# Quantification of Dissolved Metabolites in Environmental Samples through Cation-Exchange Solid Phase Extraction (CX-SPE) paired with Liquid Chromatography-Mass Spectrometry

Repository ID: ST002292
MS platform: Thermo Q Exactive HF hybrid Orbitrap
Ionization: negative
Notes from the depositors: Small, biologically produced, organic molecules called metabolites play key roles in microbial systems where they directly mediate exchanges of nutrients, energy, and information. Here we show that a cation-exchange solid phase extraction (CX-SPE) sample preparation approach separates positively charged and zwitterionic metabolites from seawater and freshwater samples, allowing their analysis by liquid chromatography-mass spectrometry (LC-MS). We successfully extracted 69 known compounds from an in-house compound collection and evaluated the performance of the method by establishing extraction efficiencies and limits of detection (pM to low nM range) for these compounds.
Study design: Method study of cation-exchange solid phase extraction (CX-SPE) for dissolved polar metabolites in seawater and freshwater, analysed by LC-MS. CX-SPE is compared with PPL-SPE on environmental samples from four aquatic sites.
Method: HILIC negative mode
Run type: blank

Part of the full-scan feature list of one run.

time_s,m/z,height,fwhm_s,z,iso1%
100,230.013,4.6e5,5,-,-
101,106.040,1.7e7,11,-,-
101,132.056,1.2e6,12,-,-
101,121.051,8.9e5,5,-,-
101,163.062,7.7e5,5,-,-
101,163.076,7.0e5,5,-,-
101,136.051,6.9e5,11,-,-
101,171.067,5.7e5,6,-,-
101,150.067,5.1e5,10,-,-
101,171.102,5.0e5,21,-,-
101,96.976,4.9e5,18,-,-
101,114.935,4.7e5,6,-,-
101,186.078,4.5e5,5,-,-
101,111.055,3.8e5,11,-,-
101,177.078,3.1e5,5,-,-
102,165.040,6.8e5,7,-,-
103,228.070,1.6e6,12,1,11
103,244.029,4.1e5,6,-,-
103,185.118,3.5e5,7,-,-
104,241.018,9.7e5,6,-,-
104,242.176,6.5e5,8,-,-
105,207.081,4.4e5,6,-,-
105,129.091,8.9e6,6,1,7
106,83.024,2.7e6,7,-,-
106,65.013,2.6e6,4,-,-
106,109.040,2.2e6,11,1,6
106,107.035,2.1e6,11,-,-
106,91.029,1.9e6,11,1,7
106,82.040,1.7e6,6,-,-
106,92.024,1.3e6,6,-,-
106,107.043,8.4e5,11,-,-
106,81.045,7.7e5,10,-,-
106,68.013,7.6e5,6,-,-
106,66.009,7.4e5,4,-,-
106,148.051,6.3e5,11,-,-
106,110.035,5.9e5,6,-,-
106,215.002,5.5e5,6,-,-
106,123.055,5.3e5,11,-,-
106,134.035,5.0e5,10,-,-
106,122.035,4.7e5,6,-,-
106,95.024,4.3e5,11,-,-
106,65.997,3.9e5,4,-,-
106,67.029,3.8e5,6,-,-
106,107.024,3.7e5,7,-,-
106,108.056,3.6e5,6,-,-
106,138.066,3.6e5,10,-,-
106,108.019,3.5e5,4,-,-
106,90.009,3.5e5,7,-,-
106,123.067,3.4e5,8,-,-
106,93.008,3.2e5,6,-,-
106,121.040,3.2e5,7,-,-
107,173.118,4.8e5,6,-,-
107,114.935,3.4e5,5,-,-
107,145.086,3.3e5,6,-,-
109,181.991,2.2e7,6,1,8
109,118.029,3.5e5,6,-,-
111,132.988,3.7e5,8,-,-
112,149.060,1.6e6,6,1,9
112,207.012,4.7e5,6,1,13
114,112.985,1.0e6,6,-,-
115,129.091,3.8e5,7,-,-
116,230.013,2.7e6,6,1,8
116,184.991,5.1e5,6,-,-
116,243.034,5.0e5,6,-,-
116,139.021,4.7e5,6,-,-
117,117.091,5.7e5,7,-,-
117,165.055,7.2e6,6,-,-
118,166.014,1.1e6,8,1,6
119,199.007,1.7e8,6,1,8
119,115.075,2.2e7,6,1,6
119,183.102,5.9e5,6,1,9
119,79.956,4.3e5,8,-,-
119,61.116,3.6e5,7,-,-
119,410.095,3.3e5,6,1,26
120,137.024,1.4e6,6,1,4
120,135.044,9.6e5,6,-,-
120,93.033,9.2e5,6,1,6
120,155.988,4.6e5,6,-,-
120,457.076,4.6e5,5,-,-
120,220.989,3.5e5,6,-,-
121,159.102,5.4e5,6,-,-
121,61.996,4.9e5,36,-,-
121,96.976,4.9e5,24,-,-
121,114.935,4.1e5,13,-,-
121,210.949,3.1e5,9,-,-
122,215.002,1.5e6,6,-,-
122,180.033,4.6e5,6,-,-
123,138.019,3.5e6,6,-,-
124,186.113,2.0e6,7,1,11
124,182.013,7.1e5,5,-,-
125,106.040,1.1e7,6,1,5
125,120.056,7.4e5,6,-,-
125,121.051,6.4e5,6,-,-
125,105.045,6.0e5,6,-,-
125,130.040,6.0e5,6,-,-
125,133.051,5.6e5,5,-,-
125,131.035,4.5e5,6,-,-
125,239.002,3.9e5,7,-,-
126,226.010,4.5e5,6,-,-
126,228.033,3.3e5,7,-,-
127,168.102,8.4e5,6,1,9
127,163.039,3.7e5,5,-,-
128,184.991,4.8e7,7,1,8
128,196.007,5.9e5,5,-,-
128,135.091,4.7e5,7,-,-
128,157.086,4.4e5,14,-,-
128,173.118,4.1e5,8,-,-
128,114.935,3.9e5,13,-,-
129,135.044,6.5e5,6,-,-
130,213.023,4.5e5,6,-,-
130,173.082,3.4e5,9,-,-
131,65.013,1.4e6,4,-,-
131,68.013,5.3e5,4,-,-
131,66.009,4.1e5,6,-,-
132,95.979,7.1e5,127,-,-
133,91.021,4.8e6,5,-,-
133,153.981,1.7e6,8,-,-
133,74.990,5.5e5,5,-,-
133,237.125,4.7e5,212,1,14
134,94.029,1.2e6,3,1,4
134,167.087,1.2e6,5,-,-
134,256.029,7.3e5,6,1,16
134,137.076,6.8e5,5,-,-
134,136.070,6.7e5,5,-,-
135,101.060,6.7e6,4,1,5
135,138.019,2.7e6,5,1,7
135,159.102,1.2e6,4,1,9
135,128.083,1.1e6,4,-,-
135,145.086,8.7e5,5,-,-
135,143.071,8.5e5,5,-,-
135,257.176,5.6e5,4,-,-
135,137.035,4.7e5,4,-,-
135,172.097,4.6e5,4,-,-
135,127.039,4.2e5,4,-,-
135,154.087,3.5e5,6,-,-
135,123.044,3.5e5,5,-,-
135,187.097,3.4e5,5,-,-
136,121.029,1.2e7,4,1,8
136,117.055,8.2e5,5,-,-
136,243.160,6.5e5,5,1,17
136,129.055,5.6e5,4,-,-
136,61.001,3.9e5,9,-,-
136,192.066,3.4e5,4,-,-
137,186.113,9.7e5,5,-,-
137,87.044,4.5e5,139,-,-
139,133.991,3.3e5,12,-,-
140,139.006,4.4e5,177,-,-
141,169.098,5.1e5,48,1,10
143,170.996,3.7e5,39,-,-
144,168.050,1.1e6,608,-,-
147,206.047,5.4e5,293,1,5
147,167.997,3.7e5,19,-,-
154,87.044,7.3e5,34,1,7
161,90.009,3.5e5,13,-,-
162,107.035,1.7e6,22,-,-
162,91.029,1.3e6,17,-,-
162,92.024,7.4e5,8,-,-
162,145.051,6.9e5,24,1,7
162,121.051,6.4e5,8,1,4
162,131.035,5.1e5,8,-,-
162,148.051,4.6e5,29,-,-
162,163.062,4.2e5,22,1,8
162,134.035,4.0e5,23,-,-
163,120.056,7.9e5,9,-,-
163,114.935,4.5e5,7,-,-
163,159.067,3.6e5,23,-,-
172,139.965,5.3e7,10,1,1
172,79.956,1.6e6,10,-,-
172,93.972,9.8e5,10,-,-
172,121.954,8.6e5,6,-,-
172,95.951,8.0e5,10,-,-
172,61.996,3.4e5,22,-,-
173,114.935,7.2e6,8,1,2
173,123.901,7.6e5,9,-,-
173,132.867,4.8e5,21,-,-
173,169.833,4.3e5,9,-,-
173,203.869,4.2e5,7,-,-
173,167.836,3.9e5,8,-,-
173,140.965,3.7e5,10,-,-
173,337.907,1.4e6,9,1,4
173,104.993,8.9e5,7,-,-
173,205.867,3.7e5,7,-,-
174,173.926,3.7e5,11,-,-
182,92.024,1.0e6,7,-,-
182,66.009,4.3e5,6,-,-
183,119.975,1.0e7,8,1,2
184,61.001,3.4e5,9,-,-
186,164.986,1.1e6,12,1,4
189,129.060,7.2e6,15,1,5
191,133.991,3.3e6,11,1,3
192,80.964,1.0e6,32,-,-
193,110.035,5.3e5,15,-,-
193,95.024,3.3e5,16,-,-
196,85.028,4.0e5,34,-,-
197,87.044,5.9e5,10,1,5
199,228.034,1.4e6,19,1,11
201,106.040,1.3e7,22,1,5
201,107.035,1.8e6,11,-,-
201,109.040,1.8e6,23,1,5
201,91.029,1.5e6,23,-,-
